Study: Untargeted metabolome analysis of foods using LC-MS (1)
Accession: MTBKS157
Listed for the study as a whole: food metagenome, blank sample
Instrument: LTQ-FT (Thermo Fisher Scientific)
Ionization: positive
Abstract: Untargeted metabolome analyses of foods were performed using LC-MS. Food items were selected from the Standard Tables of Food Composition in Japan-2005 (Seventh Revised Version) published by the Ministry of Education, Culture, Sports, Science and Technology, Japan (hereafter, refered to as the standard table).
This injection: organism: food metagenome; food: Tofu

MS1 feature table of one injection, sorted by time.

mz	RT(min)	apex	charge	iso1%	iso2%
311.123	22.69	5.7e5	-	-	-
485.139	24.23	2.1e5	1	20	1
311.123	27.54	4.0e6	1	9	1
621.239	27.57	4.9e5	1	27	4
795.772	30.47	1.3e5	1	3	-
795.572	30.47	1.1e5	1	8	-
205.097	32.39	1.2e5	1	12	-
609.264	33.13	3.3e5	1	35	5
649.295	33.19	1.5e6	1	30	5
205.097	33.19	8.4e5	1	13	1
409.186	33.22	5.7e5	1	20	3
601.260	33.44	1.4e5	1	25	5
579.171	33.60	1.3e5	1	27	3
265.143	33.70	1.7e5	1	15	-
649.296	33.74	2.5e5	1	30	6
462.233	33.77	3.1e5	1	18	1
427.196	33.77	1.2e5	1	19	-
435.128	34.31	1.7e5	1	18	2
565.175	34.34	1.8e6	1	21	3
433.134	34.34	1.2e5	1	16	-
792.381	34.49	2.5e5	1	4	-
792.181	34.49	2.1e5	1	10	-
660.485	34.49	2.1e5	-	-	-
660.319	34.49	1.9e5	3	93	-
792.582	34.49	1.8e5	-	-	-
792.782	34.49	1.2e5	-	-	-
727.256	34.52	1.2e5	1	35	-
589.250	34.65	2.2e5	1	28	4
565.175	34.80	1.9e6	1	21	3
859.296	34.80	9.9e5	1	33	8
435.128	34.92	3.0e5	1	18	2
599.198	35.15	1.8e5	1	29	5
295.132	35.18	2.1e5	1	12	38
295.128	35.22	1.6e7	1	10	1
589.249	35.22	3.5e6	1	25	3
883.372	35.22	1.2e5	1	42	7
652.973	35.22	1.1e5	-	-	-
741.235	35.31	1.2e5	1	33	-
727.254	35.36	1.1e6	1	27	6
643.910	35.58	1.2e5	1	5	-
443.752	35.80	1.7e5	2	40	-
444.002	35.80	1.5e5	-	-	-
433.133	35.86	1.7e6	1	14	1
425.992	35.92	2.5e5	2	35	-
426.243	35.92	2.0e5	-	-	-
567.654	35.92	1.7e5	3	78	-
683.372	36.01	2.3e5	1	26	5
595.166	36.39	1.1e5	1	27	4
406.207	36.81	1.8e5	1	16	1
472.513	36.98	1.4e5	-	-	-
472.262	36.98	1.3e5	2	55	-
454.754	37.11	1.9e5	1	2	-
454.503	37.11	1.8e5	2	47	-
605.668	37.14	1.5e5	3	101	-
501.024	37.61	1.4e5	-	-	-
500.773	37.61	1.3e5	2	58	-
667.362	37.61	1.1e5	3	91	-
406.206	37.64	5.5e5	1	15	1
227.128	37.64	1.4e5	1	10	-
794.381	37.64	1.3e5	1	38	8
483.265	37.74	2.1e5	-	-	-
643.683	37.74	2.0e5	3	107	-
483.014	37.74	2.0e5	2	57	-
538.285	37.96	3.2e5	1	20	2
854.393	37.99	1.1e5	1	41	10
334.139	38.06	4.7e5	1	12	1
519.243	38.48	6.2e5	1	22	2
387.201	38.52	4.6e5	1	15	1
451.123	38.85	4.0e5	1	18	1
589.249	38.89	2.8e5	1	22	4
571.239	38.89	1.2e5	1	26	4
406.207	39.21	1.4e5	1	17	-
584.254	39.31	4.0e5	1	24	3
387.165	39.31	2.5e5	1	17	-
405.175	39.31	2.3e5	1	16	-
775.579	39.65	1.2e5	-	-	-
763.739	39.72	3.1e5	1	3	-
764.074	39.72	1.5e5	-	-	-
916.288	39.72	1.3e5	-	-	-
916.488	39.72	1.1e5	-	-	-
763.572	39.75	1.9e5	3	144	-
586.980	39.87	6.8e5	3	94	-
563.301	39.97	1.5e6	3	93	-
549.160	40.10	1.9e5	1	23	4
433.112	40.27	2.5e5	1	17	-
579.171	40.45	1.9e5	1	26	3
681.275	40.55	6.8e5	1	30	5
624.286	40.69	3.5e5	1	24	3
741.223	40.86	1.9e5	1	31	6
839.281	40.96	2.4e5	3	82	-
839.115	40.99	1.9e5	3	128	-
624.996	41.20	2.6e5	3	96	-
601.317	41.32	4.8e5	3	102	-
901.473	41.32	1.6e5	2	101	-
417.117	41.45	1.2e7	1	20	1
833.226	41.45	4.3e6	1	38	9
663.011	41.58	1.4e5	3	111	-
611.160	41.61	7.8e5	1	25	4
1029.949	41.64	1.4e5	-	-	-
1029.749	41.64	1.4e5	-	-	-
